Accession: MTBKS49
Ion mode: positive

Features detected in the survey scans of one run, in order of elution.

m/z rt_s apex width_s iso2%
743.476 1013 4.9e1 3 -
589.485 1014 6.9e1 5 -
610.195 1015 8.1e1 3 -
698.452 1016 1.7e2 2 -
659.421 1016 5.5e1 4 -
663.408 1016 4.1e1 5 -
720.422 1016 7.4e1 3 -
645.401 1016 5.1e1 8 -
743.459 1016 4.9e1 4 -
502.363 1016 4.9e1 8 -
541.392 1017 1.4e2 8 -
461.327 1017 1.1e2 9 -
831.575 1017 9.8e1 5 -
747.509 1017 8.2e1 5 17
605.374 1017 5.2e1 8 -
621.279 1017 3.7e1 3 -
793.573 1017 1.9e2 5 -
729.500 1017 1.2e2 4 -
515.381 1017 5.8e1 4 -
308.230 1018 1.6e2 5 -
501.360 1018 1.2e2 9 -
847.569 1018 8.1e1 4 -
848.591 1018 8.1e1 5 -
834.569 1018 8.0e1 4 -
826.554 1018 7.4e1 5 -
583.439 1018 5.3e1 5 -
489.354 1018 3.6e1 9 -
729.491 1018 1.1e2 6 -
308.233 1019 1.3e2 5 -
1084.844 1019 9.1e1 4 -
847.583 1019 7.4e1 4 -
233.191 1019 6.4e1 5 -
475.340 1019 5.2e1 6 -
555.411 1019 3.6e1 6 -
788.535 1019 1.3e2 4 -
1084.856 1019 1.1e2 5 29
321.313 1019 8.0e1 6 -
778.559 1019 7.8e1 4 -
810.544 1019 7.7e1 8 -
337.275 1019 7.6e1 6 -
779.544 1019 5.8e1 5 -
469.285 1019 5.1e1 3 -
309.239 1019 5.1e1 6 -
305.210 1019 4.1e1 4 -
770.500 1020 1.9e2 4 -
787.474 1020 6.8e1 5 -
811.533 1020 3.6e1 7 -
321.316 1020 9.6e1 4 -
800.496 1021 4.1e1 5 -
228.196 1021 7.5e1 4 -
760.446 1021 7.4e1 3 -
800.482 1021 4.9e1 3 -
663.393 1021 4.4e1 2 -
312.329 1021 3.8e1 5 -
623.384 1021 3.8e1 5 -
698.450 1022 1.5e2 4 13
658.424 1022 1.4e2 4 -
952.609 1022 1.1e2 4 -
720.423 1022 1.1e2 4 -
703.422 1022 5.5e1 4 -
341.332 1022 4.7e1 3 -
759.418 1022 4.7e1 5 -
772.512 1022 4.6e1 2 -
692.419 1022 4.4e1 3 -
639.286 1022 3.6e1 12 -
610.192 1023 6.7e1 6 -
536.167 1023 6.5e1 4 -
537.173 1023 4.5e1 4 -
190.963 1024 3.7e1 5 -
960.593 1025 6.7e1 3 -
190.958 1025 3.7e1 7 -
517.297 1026 1.3e2 10 95
928.575 1027 1.3e2 19 -
489.362 1027 5.2e1 4 -
336.266 1028 5.3e1 4 -
554.515 1028 6.1e1 4 -
853.450 1028 5.2e1 12 -
596.479 1028 4.7e1 7 -
933.541 1028 4.4e1 12 -
889.540 1028 3.9e1 5 -
391.285 1029 1.2e2 13 -
569.427 1029 8.2e1 17 -
371.316 1029 7.4e1 6 -
929.588 1029 6.5e1 15 -
429.372 1029 6.1e1 4 -
489.354 1029 6.0e1 3 -
142.099 1029 5.9e1 51 -
1043.495 1029 5.5e1 10 106
961.586 1029 5.3e1 8 -
980.642 1029 3.7e1 7 -
267.269 1030 8.6e1 4 -
111.118 1030 6.8e1 4 -
419.318 1030 1.1e2 8 -
595.480 1030 1.1e2 8 -
465.232 1030 7.8e1 4 97
149.023 1030 4.1e1 17 -
409.382 1031 1.4e2 3 -
960.582 1031 1.2e2 9 -
595.475 1031 1.1e2 9 -
621.278 1031 5.2e1 20 -
